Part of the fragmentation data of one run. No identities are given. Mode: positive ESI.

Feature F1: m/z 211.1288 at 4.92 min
picco 150.0593 int. 61, picco 149.0569 int. 498, picco 106.0345 int. 57, picco 105.0322 int. 999, picco 95.0478 int. 130, picco 91.0520 int. 47, picco 83.0493 int. 36, picco 81.0669 int. 40, picco 79.0533 int. 44, picco 77.0384 int. 44

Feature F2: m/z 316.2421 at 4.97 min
picco 316.2421 int. 248, picco 257.1696 int. 124, picco 155.1401 int. 70, picco 150.0606 int. 27, picco 149.0567 int. 233, picco 144.0989 int. 131, picco 105.0317 int. 91, picco 95.0839 int. 21, picco 86.0308 int. 42, picco 85.0271 int. 999

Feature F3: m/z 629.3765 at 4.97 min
picco 575.3467 int. 58, picco 557.3383 int. 86, picco 417.3296 int. 74, picco 400.3206 int. 81, picco 399.3174 int. 291, picco 382.3109 int. 315, picco 381.3076 int. 999, picco 363.2977 int. 105, picco 213.1604 int. 51, picco 141.0161 int. 121

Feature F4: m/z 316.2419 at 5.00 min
picco 316.2425 int. 230, picco 257.1698 int. 111, picco 155.1401 int. 60, picco 150.0603 int. 68, picco 149.0570 int. 705, picco 144.0992 int. 127, picco 106.0356 int. 32, picco 105.0319 int. 230, picco 86.0306 int. 42, picco 85.0272 int. 999

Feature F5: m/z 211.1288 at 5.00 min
picco 149.0566 int. 570, picco 119.0851 int. 46, picco 106.0356 int. 61, picco 105.0320 int. 999, picco 95.0469 int. 118, picco 83.0480 int. 58, picco 81.0674 int. 53, picco 81.0325 int. 63, picco 79.0521 int. 42, picco 77.0376 int. 111

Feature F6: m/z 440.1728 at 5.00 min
picco 327.0924 int. 228, picco 310.0834 int. 229, picco 309.0806 int. 999, picco 291.0694 int. 249, picco 281.0852 int. 213, picco 263.0767 int. 836, picco 239.0759 int. 172, picco 238.0685 int. 511, picco 235.0819 int. 201, picco 221.0664 int. 424

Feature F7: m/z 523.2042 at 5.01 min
picco 523.2050 int. 999, picco 521.3273 int. 93, picco 464.1866 int. 208, picco 463.1844 int. 809, picco 403.1631 int. 289, picco 343.1449 int. 134, picco 283.1235 int. 115, picco 201.1236 int. 244, picco 143.0826 int. 129, picco 117.0675 int. 217

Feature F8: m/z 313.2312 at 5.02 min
picco 277.2108 int. 49, picco 150.0609 int. 42, picco 149.0570 int. 999, picco 141.1242 int. 173, picco 109.0994 int. 43, picco 107.0832 int. 44, picco 105.0317 int. 412, picco 95.0831 int. 42, picco 85.0275 int. 92, picco 81.0692 int. 46

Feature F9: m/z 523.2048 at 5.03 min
picco 523.2039 int. 999, picco 521.3294 int. 115, picco 464.1889 int. 185, picco 463.1826 int. 743, picco 403.1638 int. 254, picco 343.1455 int. 191, picco 283.1266 int. 112, picco 201.1229 int. 205, picco 143.0820 int. 109, picco 117.0670 int. 157

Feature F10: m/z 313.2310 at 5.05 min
picco 277.2101 int. 105, picco 153.1246 int. 75, picco 149.0568 int. 999, picco 141.1250 int. 399, picco 135.1145 int. 102, picco 127.1093 int. 76, picco 125.0938 int. 63, picco 109.0993 int. 72, picco 107.0840 int. 77, picco 105.0316 int. 385

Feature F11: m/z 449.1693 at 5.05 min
picco 449.1688 int. 999, picco 447.2218 int. 34, picco 429.2906 int. 31, picco 334.0878 int. 39, picco 333.0883 int. 217, picco 245.1328 int. 32, picco 241.1366 int. 34, picco 233.0729 int. 29, picco 227.1236 int. 37, picco 125.0935 int. 33

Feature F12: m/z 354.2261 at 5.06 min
picco 354.2265 int. 999, picco 336.2141 int. 121, picco 335.2126 int. 429, picco 215.0163 int. 154, picco 155.1048 int. 90, picco 149.0587 int. 165, picco 133.0971 int. 117, picco 105.0308 int. 125, picco 95.0832 int. 94, picco 95.0470 int. 91

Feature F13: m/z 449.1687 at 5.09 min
picco 449.1687 int. 999, picco 447.2575 int. 61, picco 447.2251 int. 94, picco 429.2913 int. 163, picco 333.0887 int. 131, picco 229.0641 int. 173, picco 149.0589 int. 56, picco 147.1137 int. 65, picco 145.0986 int. 71, picco 133.0627 int. 329

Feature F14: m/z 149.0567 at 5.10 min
picco 149.0568 int. 183, picco 106.0357 int. 73, picco 105.0331 int. 999, picco 96.0521 int. 24, picco 95.0479 int. 242, picco 77.0377 int. 230

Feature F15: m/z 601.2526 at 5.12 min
picco 365.1286 int. 99, picco 342.1751 int. 58, picco 303.1270 int. 81, picco 301.1429 int. 47, picco 300.1367 int. 240, picco 299.1327 int. 999, picco 285.1168 int. 129, picco 261.1035 int. 39, picco 243.1076 int. 24, picco 184.0726 int. 29

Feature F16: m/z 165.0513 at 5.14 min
picco 165.0513 int. 110, picco 124.0886 int. 32, picco 122.0315 int. 79, picco 121.0266 int. 999, picco 111.0428 int. 59, picco 106.0354 int. 47, picco 105.0315 int. 332, picco 95.0473 int. 56, picco 84.9588 int. 35, picco 65.0385 int. 58

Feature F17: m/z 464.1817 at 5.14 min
picco 387.1989 int. 26, picco 277.0634 int. 23, picco 233.0734 int. 33, picco 193.0824 int. 73, picco 193.0457 int. 23, picco 150.0607 int. 82, picco 150.0241 int. 31, picco 149.0571 int. 999, picco 149.0205 int. 317, picco 105.0319 int. 134

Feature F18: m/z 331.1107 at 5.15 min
picco 166.0551 int. 69, picco 165.0515 int. 565, picco 150.0601 int. 89, picco 149.0567 int. 999, picco 122.0291 int. 39, picco 121.0262 int. 546, picco 105.0314 int. 253

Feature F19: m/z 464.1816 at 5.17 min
picco 462.2100 int. 50, picco 461.3058 int. 56, picco 461.2085 int. 73, picco 387.1957 int. 44, picco 193.0813 int. 76, picco 150.0612 int. 144, picco 149.0563 int. 999, picco 149.0209 int. 286, picco 145.0990 int. 51, picco 105.0317 int. 185

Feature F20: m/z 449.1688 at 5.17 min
picco 449.1687 int. 999, picco 447.2325 int. 165, picco 327.1359 int. 222, picco 261.1400 int. 70, picco 229.0639 int. 236, picco 212.1969 int. 121, picco 163.0747 int. 54, picco 149.0576 int. 694, picco 149.0194 int. 112, picco 105.0314 int. 115

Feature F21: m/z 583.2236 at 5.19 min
picco 583.2231 int. 999, picco 581.3261 int. 124, picco 580.3378 int. 95, picco 524.2052 int. 163, picco 523.2030 int. 633, picco 464.1866 int. 140, picco 463.1819 int. 513, picco 403.1647 int. 211, picco 261.1441 int. 96, picco 201.1235 int. 173

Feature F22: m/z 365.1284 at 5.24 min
picco 365.1288 int. 999, picco 363.2047 int. 95, picco 197.0082 int. 131, picco 177.1241 int. 103, picco 161.0932 int. 119, picco 151.1084 int. 113, picco 149.0568 int. 124, picco 107.0462 int. 98, picco 105.0317 int. 175, picco 95.0487 int. 98

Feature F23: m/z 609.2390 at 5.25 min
picco 609.2396 int. 999, picco 550.2208 int. 178, picco 549.2186 int. 580, picco 490.1971 int. 65, picco 489.1995 int. 245, picco 429.1793 int. 115, picco 369.1588 int. 87, picco 309.1386 int. 66, picco 227.1380 int. 248, picco 143.0828 int. 108

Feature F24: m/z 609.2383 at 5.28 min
picco 609.2388 int. 999, picco 550.2225 int. 191, picco 549.2186 int. 621, picco 490.2017 int. 83, picco 489.1985 int. 237, picco 429.1803 int. 136, picco 369.1588 int. 92, picco 309.1377 int. 93, picco 227.1386 int. 260, picco 143.0831 int. 123

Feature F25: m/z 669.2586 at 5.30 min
picco 669.2592 int. 999, picco 610.2430 int. 171, picco 609.2380 int. 479, picco 550.2213 int. 106, picco 549.2195 int. 265, picco 489.2000 int. 152, picco 429.1778 int. 101, picco 353.1878 int. 102, picco 227.1380 int. 201, picco 169.0971 int. 81

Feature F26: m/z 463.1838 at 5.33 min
picco 463.1831 int. 999, picco 461.2823 int. 23, picco 461.2423 int. 22, picco 461.1997 int. 10, picco 387.2058 int. 10, picco 348.1061 int. 43, picco 347.1020 int. 198, picco 245.0668 int. 10, picco 233.0724 int. 45, picco 149.0574 int. 14

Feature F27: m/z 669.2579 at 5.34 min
picco 669.2582 int. 999, picco 610.2369 int. 139, picco 609.2396 int. 574, picco 550.2231 int. 98, picco 549.2180 int. 256, picco 489.1990 int. 168, picco 371.2009 int. 78, picco 337.0972 int. 102, picco 227.1378 int. 163, picco 169.0982 int. 80

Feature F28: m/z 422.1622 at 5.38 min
picco 422.1617 int. 102, picco 376.1581 int. 36, picco 310.0828 int. 55, picco 309.0805 int. 363, picco 291.0697 int. 74, picco 282.0894 int. 65, picco 281.0858 int. 385, picco 264.0789 int. 175, picco 263.0757 int. 999, picco 206.0793 int. 34

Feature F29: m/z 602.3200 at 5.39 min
picco 365.1259 int. 626, picco 337.0968 int. 150, picco 324.1645 int. 157, picco 312.1613 int. 158, picco 292.1674 int. 162, picco 291.1640 int. 771, picco 261.1057 int. 205, picco 227.1367 int. 159, picco 132.0775 int. 457, picco 120.0783 int. 999

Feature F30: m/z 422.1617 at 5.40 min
picco 422.1620 int. 71, picco 310.0839 int. 54, picco 309.0802 int. 292, picco 291.0700 int. 63, picco 282.0889 int. 64, picco 281.0861 int. 354, picco 264.0789 int. 187, picco 263.0758 int. 999, picco 235.0818 int. 29, picco 206.0799 int. 42

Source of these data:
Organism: Homo sapiens
Acquired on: maXis
Preparation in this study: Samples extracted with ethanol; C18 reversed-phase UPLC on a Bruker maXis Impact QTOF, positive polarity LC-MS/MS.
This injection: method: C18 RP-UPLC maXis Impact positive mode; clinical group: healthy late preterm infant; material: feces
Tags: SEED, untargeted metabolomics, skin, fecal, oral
